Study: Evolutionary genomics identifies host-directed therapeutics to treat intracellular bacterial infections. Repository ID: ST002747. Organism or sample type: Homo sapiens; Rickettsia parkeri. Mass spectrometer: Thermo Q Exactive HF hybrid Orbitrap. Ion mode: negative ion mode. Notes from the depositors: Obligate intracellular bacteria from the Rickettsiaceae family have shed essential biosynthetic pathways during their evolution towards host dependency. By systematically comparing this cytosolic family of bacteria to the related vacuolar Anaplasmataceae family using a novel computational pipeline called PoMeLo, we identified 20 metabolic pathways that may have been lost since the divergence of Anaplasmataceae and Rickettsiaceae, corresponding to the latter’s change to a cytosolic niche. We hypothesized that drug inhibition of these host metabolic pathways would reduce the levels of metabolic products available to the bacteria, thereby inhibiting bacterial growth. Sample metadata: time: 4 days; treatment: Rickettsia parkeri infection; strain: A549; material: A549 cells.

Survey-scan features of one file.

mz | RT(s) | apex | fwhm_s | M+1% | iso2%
369.3010 | 729 | 2.9e5 | 39 | - | -
460.3305 | 729 | 2.5e5 | 33 | - | -
1005.7764 | 729 | 2.0e5 | 5 | 76 | -
1266.9128 | 730 | 2.1e5 | 9 | - | -
269.2487 | 730 | 6.9e5 | 45 | - | -
1192.9292 | 730 | 1.9e5 | 9 | 63 | -
257.2394 | 730 | 1.9e5 | 13 | - | -
1013.8202 | 731 | 5.4e5 | 8 | - | -
1103.8809 | 731 | 5.3e5 | 16 | 53 | -
475.4066 | 731 | 4.0e5 | 47 | - | -
703.5532 | 731 | 2.5e5 | 33 | - | -
1092.9188 | 731 | 2.5e5 | 5 | 78 | -
443.2835 | 731 | 2.2e5 | 23 | - | -
1086.9294 | 731 | 9.9e5 | 3 | 61 | -
393.2850 | 731 | 8.0e5 | 31 | - | -
226.0540 | 731 | 5.3e5 | 197 | - | -
1119.8879 | 731 | 3.9e5 | 16 | - | -
283.2568 | 731 | 2.7e5 | 53 | - | -
1163.8961 | 731 | 2.2e5 | 9 | - | -
1066.9030 | 732 | 3.9e5 | 4 | 66 | -
397.3322 | 732 | 2.4e5 | 42 | - | -
1015.8260 | 732 | 2.4e5 | 14 | - | -
418.3258 | 732 | 2.3e5 | 36 | - | -
305.2156 | 732 | 2.2e5 | 36 | - | -
423.4209 | 732 | 2.1e5 | 25 | - | -
337.3114 | 732 | 2.0e5 | 17 | - | -
1060.9140 | 732 | 1.1e6 | 3 | 73 | 28
338.1974 | 732 | 3.8e5 | 36 | - | -
1112.9433 | 732 | 3.0e5 | 5 | 89 | -
387.2753 | 732 | 2.9e5 | 66 | - | -
353.2160 | 732 | 2.9e5 | 39 | - | -
1247.9276 | 732 | 2.1e5 | 12 | - | -
531.4696 | 732 | 7.3e5 | 46 | - | -
1205.9506 | 732 | 4.5e5 | 15 | 101 | -
1034.8981 | 732 | 4.5e5 | 3 | 67 | -
235.1211 | 732 | 2.8e5 | 45 | - | -
616.5423 | 732 | 2.1e5 | 3 | - | -
298.2468 | 732 | 1.8e5 | 43 | - | -
367.3581 | 733 | 8.6e5 | 49 | - | -
227.2012 | 733 | 7.6e5 | 45 | - | -
233.1544 | 733 | 5.5e5 | 52 | - | -
277.1809 | 733 | 5.0e5 | 43 | - | -
1091.8519 | 733 | 2.8e5 | 9 | - | -
1068.9169 | 733 | 2.6e5 | 4 | 77 | -
1094.9317 | 733 | 2.4e5 | 5 | - | -
1295.9513 | 733 | 2.0e5 | 11 | - | -
1042.9006 | 733 | 1.8e5 | 5 | - | -
241.2171 | 733 | 7.1e5 | 43 | - | -
221.1543 | 733 | 6.6e5 | 51 | - | -
1014.8225 | 733 | 4.2e5 | 12 | - | -
1018.9040 | 733 | 3.5e5 | 2 | - | -
1336.9989 | 733 | 2.3e5 | 9 | - | -
1205.8815 | 733 | 2.2e5 | 12 | 83 | -
1265.9096 | 733 | 2.0e5 | 14 | - | -
225.9262 | 733 | 2.0e5 | 21 | - | -
310.2025 | 734 | 9.2e5 | 47 | - | -
1120.8832 | 734 | 2.6e5 | 16 | 40 | -
1309.9599 | 734 | 2.0e5 | 12 | - | -
1485.2255 | 734 | 2.0e5 | 7 | 87 | -
1191.9252 | 734 | 2.0e5 | 8 | - | -
1098.8779 | 734 | 2.0e5 | 12 | 107 | 57
1207.9490 | 734 | 3.1e5 | 12 | - | -
1145.9275 | 734 | 2.6e5 | 9 | - | -
274.1813 | 734 | 2.3e5 | 14 | - | -
1294.9484 | 734 | 2.2e5 | 10 | - | -
341.9659 | 734 | 2.1e5 | 10 | - | -
271.2280 | 734 | 2.0e5 | 50 | - | -
1093.8517 | 734 | 2.0e5 | 9 | - | -
1055.8680 | 735 | 8.0e5 | 11 | - | -
1114.9605 | 735 | 4.2e5 | 3 | 84 | -
1140.9759 | 735 | 2.5e5 | 3 | 73 | -
1101.8780 | 735 | 1.0e6 | 15 | 92 | -
1089.9491 | 735 | 2.3e5 | 3 | - | -
1338.0012 | 735 | 1.8e5 | 11 | - | -
297.2434 | 735 | 6.4e5 | 57 | - | -
520.4093 | 735 | 2.8e5 | 33 | - | -
239.2014 | 735 | 2.5e5 | 24 | - | -
1248.9308 | 735 | 2.5e5 | 7 | 65 | -
267.1439 | 736 | 2.0e5 | 4 | - | -
1553.3049 | 736 | 1.9e5 | 28 | - | -
353.3425 | 737 | 2.2e5 | 35 | - | -
1233.9722 | 737 | 1.9e5 | 14 | 105 | -
622.4777 | 737 | 1.8e5 | 30 | - | -
1257.0517 | 737 | 3.3e5 | 12 | 74 | -
441.2529 | 737 | 2.9e5 | 20 | - | -
1406.1028 | 737 | 2.4e5 | 16 | - | -
459.3272 | 738 | 6.0e5 | 50 | - | -
267.2330 | 738 | 5.9e5 | 46 | - | -
1359.2158 | 738 | 3.9e5 | 2 | - | -
1247.9992 | 738 | 3.8e5 | 11 | 101 | 89
1375.2051 | 738 | 3.5e5 | 3 | 116 | 54
1390.1176 | 738 | 3.0e5 | 13 | - | -
1142.9895 | 738 | 3.0e5 | 3 | 78 | 45
1307.9582 | 738 | 2.8e5 | 9 | 82 | -
533.4223 | 738 | 2.7e5 | 22 | 38 | -
1358.2143 | 738 | 2.7e5 | 2 | - | -
250.1447 | 738 | 2.4e5 | 52 | - | -
1348.1843 | 738 | 2.1e5 | 2 | 87 | 68
675.3908 | 738 | 2.0e5 | 17 | - | -
1329.0909 | 738 | 5.1e5 | 20 | 79 | -
1373.2302 | 738 | 2.2e5 | 2 | - | -
1316.0750 | 738 | 4.2e5 | 15 | - | -
1256.0487 | 738 | 3.3e5 | 15 | - | -
1391.0955 | 738 | 2.7e5 | 12 | - | -
1251.9677 | 738 | 2.3e5 | 6 | - | -
299.2591 | 739 | 1.9e5 | 36 | - | -
1319.0503 | 739 | 2.5e5 | 12 | - | -
301.7873 | 739 | 2.0e5 | 11 | - | -
1431.1684 | 740 | 5.7e5 | 22 | - | -
1331.0921 | 740 | 2.1e5 | 13 | - | -
1317.0787 | 740 | 3.5e5 | 16 | - | -
1443.2709 | 740 | 3.2e5 | 2 | 129 | 55
1426.2790 | 740 | 3.1e5 | 3 | 90 | 46
1229.9791 | 740 | 2.5e5 | 13 | - | -
1371.1379 | 740 | 8.0e5 | 20 | 79 | 33
1328.0882 | 740 | 5.0e5 | 17 | - | -
1187.9337 | 740 | 2.6e5 | 11 | 83 | 60
1440.2929 | 740 | 2.1e5 | 2 | 95 | -
1416.2471 | 740 | 1.8e5 | 2 | 92 | -
1388.1140 | 741 | 3.8e5 | 14 | 104 | -
1320.0462 | 741 | 2.8e5 | 9 | 62 | 51
1230.9814 | 741 | 2.1e5 | 18 | - | -
1417.1448 | 741 | 1.9e5 | 15 | - | -
680.5562 | 742 | 2.4e5 | 46 | - | -
1318.0766 | 742 | 2.2e5 | 11 | - | -
677.5370 | 742 | 1.9e5 | 50 | - | -
1443.1783 | 743 | 2.3e5 | 21 | 84 | -
1408.1124 | 743 | 2.1e5 | 18 | - | -
1430.1649 | 744 | 5.3e5 | 20 | - | -
1393.0894 | 744 | 1.9e5 | 12 | 56 | -
1370.1352 | 744 | 7.7e5 | 20 | - | -
1503.2001 | 744 | 2.4e5 | 14 | - | -
1433.1403 | 745 | 4.2e5 | 14 | - | -
373.1981 | 745 | 3.0e5 | 18 | - | -
355.1871 | 745 | 2.4e5 | 23 | - | -
705.5679 | 745 | 2.1e5 | 20 | - | -
397.1490 | 745 | 2.1e5 | 22 | - | -
1392.0890 | 746 | 2.7e5 | 10 | - | -
1435.1365 | 746 | 2.5e5 | 12 | - | -
1442.1754 | 746 | 2.0e5 | 24 | - | -
411.1652 | 746 | 1.9e5 | 28 | - | -
417.2107 | 747 | 2.3e5 | 20 | - | -
1434.1366 | 747 | 3.7e5 | 14 | - | -
269.1314 | 747 | 3.1e5 | 30 | - | -
341.1956 | 748 | 2.4e5 | 28 | - | -
236.1051 | 748 | 8.1e5 | 47 | - | -
1432.1693 | 748 | 4.2e5 | 17 | - | -
337.2056 | 748 | 3.7e5 | 36 | - | -
598.5173 | 748 | 2.6e5 | 15 | - | -
293.1431 | 748 | 2.3e5 | 35 | - | -
309.1740 | 749 | 1.1e6 | 40 | - | -
295.2277 | 749 | 2.6e5 | 57 | - | -
1407.1092 | 749 | 2.3e5 | 14 | - | -
301.7911 | 749 | 2.3e5 | 5 | - | -
1545.2457 | 749 | 1.9e5 | 21 | - | -
327.1803 | 750 | 4.8e5 | 29 | 23 | -
356.1717 | 750 | 4.3e5 | 28 | - | -
313.1646 | 750 | 3.9e5 | 35 | - | -
350.1255 | 750 | 3.6e5 | 29 | - | -
310.1770 | 750 | 2.3e5 | 28 | - | -
424.1778 | 750 | 5.0e5 | 24 | - | -
298.1564 | 750 | 5.0e5 | 31 | - | -
381.2316 | 750 | 2.5e5 | 33 | - | -
312.1721 | 751 | 1.6e6 | 35 | 11 | -
326.1877 | 751 | 1.5e6 | 36 | - | -
340.2030 | 751 | 9.7e5 | 29 | - | -
410.1619 | 751 | 8.0e5 | 29 | - | -
397.2264 | 751 | 5.0e5 | 40 | - | -
266.1515 | 751 | 4.1e5 | 31 | - | -
553.2669 | 751 | 2.0e5 | 16 | - | -
231.9431 | 751 | 2.3e5 | 17 | - | -
290.9689 | 752 | 4.5e5 | 27 | - | -
382.1307 | 752 | 3.3e5 | 23 | - | -
626.5486 | 752 | 2.2e5 | 19 | 45 | -
396.1461 | 752 | 9.4e5 | 25 | - | -
291.2001 | 752 | 2.7e5 | 20 | - | -
239.1286 | 752 | 2.6e5 | 45 | - | -
353.2003 | 753 | 7.7e5 | 40 | 22 | -
279.1636 | 753 | 3.0e5 | 31 | - | -
323.1867 | 753 | 2.7e5 | 36 | - | -
327.1905 | 753 | 1.9e5 | 36 | - | -
242.1760 | 754 | 3.9e5 | 50 | - | -
321.2105 | 754 | 1.9e5 | 31 | - | -
435.3417 | 755 | 2.2e5 | 4 | - | -
497.1678 | 755 | 5.3e5 | 32 | 28 | -
266.2126 | 755 | 1.8e5 | 41 | - | -
409.2912 | 757 | 1.9e5 | 17 | - | -
481.3313 | 758 | 2.4e5 | 56 | - | -
263.9499 | 758 | 2.4e5 | 8 | - | -
311.2058 | 758 | 2.2e5 | 37 | - | -
419.3199 | 758 | 1.6e6 | 57 | 29 | 4
434.3386 | 758 | 1.4e6 | 43 | - | -
257.9473 | 759 | 1.9e5 | 24 | - | -
288.0307 | 760 | 1.3e6 | 28 | 16 | -
498.0608 | 761 | 2.4e5 | 7 | 51 | -
258.9008 | 761 | 2.6e5 | 7 | - | -
274.0153 | 761 | 2.0e5 | 8 | - | -
243.9530 | 762 | 5.3e5 | 8 | - | -
404.1049 | 763 | 2.9e5 | 3 | 15 | -
555.2210 | 763 | 2.9e5 | 20 | - | -
